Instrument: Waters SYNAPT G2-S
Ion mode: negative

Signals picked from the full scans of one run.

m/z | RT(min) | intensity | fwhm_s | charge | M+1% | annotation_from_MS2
405.174 | 3.41 | 1.7e3 | 16 | 1 | 19 |
245.048 | 3.46 | 7.5e4 | 12 | - | - | C10H13O5S-
363.165 | 3.46 | 2.5e4 | 12 | 1 | 17 |
236.092 | 3.46 | 2.3e4 | 12 | - | - |
439.158 | 3.46 | 1.6e4 | 15 | 1 | 21 |
273.043 | 3.46 | 5.4e3 | 23 | - | - |
431.151 | 3.46 | 2.2e3 | 15 | - | - |
477.174 | 3.46 | 1.8e3 | 20 | - | - |
441.172 | 3.46 | 1.7e3 | 36 | - | - |
248.095 | 3.54 | 3.2e4 | 13 | - | - |
255.134 | 3.54 | 9.6e3 | 16 | - | - |
449.200 | 3.54 | 5.1e3 | 16 | 1 | 23 |
283.118 | 3.54 | 2.8e3 | 16 | - | - |
370.095 | 3.54 | 1.7e3 | 12 | 1 | 35 |
361.149 | 3.60 | 2.4e4 | 16 | 1 | 19 |
197.081 | 3.60 | 1.4e4 | 12 | - | - | C10H13O4-
219.064 | 3.60 | 1.0e4 | 12 | - | - |
383.131 | 3.60 | 9.5e3 | 16 | 1 | 20 |
313.092 | 3.60 | 4.8e3 | 28 | - | - |
153.092 | 3.60 | 4.1e3 | 16 | - | - |
141.092 | 3.60 | 3.8e3 | 21 | - | - |
269.138 | 3.60 | 2.9e3 | 25 | - | - |
387.201 | 3.68 | 2.3e4 | 13 | 1 | 21 |
273.007 | 3.68 | 3.6e3 | 13 | - | - |
455.188 | 3.68 | 3.5e3 | 13 | - | - |
245.139 | 3.68 | 2.2e3 | 16 | - | - |
425.179 | 3.68 | 2.1e3 | 16 | - | - |
309.044 | 3.68 | 1.8e3 | 20 | - | - |
243.123 | 3.74 | 8.3e3 | 16 | - | - |
207.063 | 3.74 | 8.0e3 | 20 | - | - |
265.105 | 3.74 | 3.6e3 | 16 | - | - |
201.113 | 3.74 | 1.6e3 | 16 | - | - |
253.105 | 3.82 | 4.4e3 | 28 | - | - |
171.102 | 3.82 | 4.0e3 | 20 | - | - |
381.117 | 3.82 | 2.7e3 | 20 | - | - |
281.034 | 3.82 | 1.6e3 | 33 | - | - |
385.167 | 3.87 | 3.9e4 | 23 | 1 | 19 |
261.043 | 3.87 | 5.9e3 | 12 | - | - |
343.138 | 3.87 | 5.7e3 | 16 | 1 | 14 |
193.035 | 3.87 | 4.6e3 | 16 | - | - |
193.050 | 3.87 | 2.9e3 | 16 | - | - |
447.221 | 3.87 | 2.5e3 | 16 | - | - |
453.156 | 3.87 | 2.4e3 | 12 | - | - |
407.189 | 3.87 | 1.6e3 | 20 | - | - |
459.148 | 3.93 | 3.7e4 | 15 | 1 | 19 |
229.017 | 3.93 | 1.6e4 | 12 | - | - |
481.130 | 3.93 | 1.4e4 | 20 | 1 | 19 |
283.118 | 3.93 | 7.1e3 | 15 | - | - |
239.128 | 3.93 | 4.2e3 | 23 | - | - |
393.078 | 3.93 | 3.7e3 | 15 | - | - |
197.118 | 3.93 | 2.1e3 | 20 | - | - |
305.101 | 3.93 | 1.8e3 | 15 | - | - |
273.043 | 4.01 | 6.6e3 | 16 | - | - |
399.164 | 4.01 | 4.7e3 | 20 | - | - |
457.133 | 4.01 | 4.6e3 | 20 | - | - |
449.201 | 4.01 | 4.4e3 | 20 | - | - |
479.115 | 4.01 | 2.3e3 | 16 | - | - |
245.139 | 4.01 | 2.2e3 | 23 | - | - |
201.022 | 4.01 | 2.0e3 | 15 | - | - |
473.127 | 4.01 | 1.9e3 | 16 | - | - |
471.183 | 4.01 | 1.7e3 | 20 | - | - |
217.017 | 4.07 | 3.7e4 | 13 | - | - | C8H9O5S-
359.133 | 4.07 | 2.4e4 | 16 | - | - |
425.144 | 4.07 | 2.2e4 | 12 | - | - | C20H25O10-
183.102 | 4.07 | 1.7e4 | 16 | - | - |
175.024 | 4.07 | 1.3e4 | 16 | 1 | 6 |
427.120 | 4.07 | 7.0e3 | 20 | - | - |
137.061 | 4.07 | 4.0e3 | 20 | - | - |
363.164 | 4.07 | 3.5e3 | 16 | - | - |
389.216 | 4.07 | 3.4e3 | 12 | - | - |
555.241 | 4.07 | 2.4e3 | 20 | - | - |
231.033 | 4.15 | 2.3e3 | 20 | - | - |
287.150 | 4.15 | 1.9e3 | 16 | - | - |
343.084 | 4.15 | 1.6e3 | 12 | - | - |
447.091 | 4.21 | 1.0e4 | 20 | - | - |
401.180 | 4.21 | 9.1e3 | 20 | - | - |
383.170 | 4.21 | 8.0e3 | 20 | - | - |
241.107 | 4.21 | 4.1e3 | 28 | 1 | 15 |
394.094 | 4.21 | 3.0e3 | 28 | - | - |
263.089 | 4.21 | 1.9e3 | 40 | - | - |
343.139 | 4.21 | 1.7e3 | 13 | - | - |
297.043 | 4.21 | 1.6e3 | 15 | - | - |
251.129 | 4.21 | 1.6e3 | 25 | - | - |
540.210 | 4.21 | 1.6e3 | 16 | - | - |
447.186 | 4.29 | 2.5e3 | 12 | - | - |
375.165 | 4.29 | 2.4e3 | 20 | - | - |
179.072 | 4.29 | 2.1e3 | 12 | - | - |
187.098 | 4.34 | 1.1e5 | 12 | - | - | Azelaic acid, C9H16O4 [M-H]-
209.079 | 4.34 | 4.9e4 | 12 | 1 | 9 | C9H14NaO4-
125.097 | 4.34 | 1.8e4 | 12 | - | - |
259.028 | 4.34 | 9.9e3 | 20 | - | - |
396.111 | 4.34 | 9.6e3 | 20 | 1 | 22 |
277.066 | 4.34 | 5.4e3 | 12 | - | - |
257.102 | 4.34 | 3.9e3 | 12 | - | - |
361.149 | 4.34 | 3.6e3 | 16 | - | - |
271.049 | 4.34 | 2.7e3 | 12 | - | - |
345.155 | 4.40 | 1.7e5 | 20 | 1 | 15 |
413.142 | 4.40 | 1.5e4 | 20 | - | - |
507.147 | 4.40 | 1.2e4 | 8 | - | - |
113.024 | 4.40 | 6.1e3 | 15 | - | - |
